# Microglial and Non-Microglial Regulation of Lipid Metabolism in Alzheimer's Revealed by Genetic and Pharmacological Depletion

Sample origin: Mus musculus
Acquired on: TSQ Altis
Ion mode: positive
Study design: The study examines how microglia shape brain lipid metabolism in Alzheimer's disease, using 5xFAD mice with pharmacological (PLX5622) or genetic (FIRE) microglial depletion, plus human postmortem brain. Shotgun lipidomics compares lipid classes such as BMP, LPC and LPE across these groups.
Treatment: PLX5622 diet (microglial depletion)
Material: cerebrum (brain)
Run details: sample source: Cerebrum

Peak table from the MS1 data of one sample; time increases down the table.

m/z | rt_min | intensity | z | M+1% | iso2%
663.6 | 1.80 | 1.6e5 | - | - | -
630.0 | 1.80 | 1.5e5 | - | - | -
687.6 | 1.83 | 2.7e5 | - | - | -
705.7 | 1.83 | 2.7e5 | - | - | -
712.0 | 1.83 | 2.3e5 | - | - | -
637.1 | 1.83 | 1.8e5 | - | - | -
911.1 | 1.83 | 1.6e5 | - | - | -
612.9 | 1.83 | 1.4e5 | - | - | -
716.9 | 1.84 | 2.5e5 | - | - | -
965.1 | 1.84 | 1.7e5 | - | - | -
824.1 | 1.86 | 3.2e5 | - | - | -
852.2 | 1.86 | 2.8e5 | - | - | -
923.3 | 1.86 | 1.9e5 | - | - | -
916.9 | 1.87 | 1.8e5 | - | - | -
869.4 | 1.87 | 1.5e5 | - | - | -
719.0 | 1.88 | 2.5e5 | - | - | -
860.2 | 1.88 | 2.5e5 | - | - | -
991.4 | 1.88 | 1.9e5 | - | - | -
918.9 | 1.88 | 1.9e5 | - | - | -
865.2 | 1.90 | 2.4e5 | - | - | -
667.7 | 1.91 | 2.1e5 | - | - | -
961.3 | 1.91 | 1.5e5 | - | - | -
689.2 | 1.92 | 2.7e5 | - | - | -
624.7 | 1.92 | 1.9e5 | - | - | -
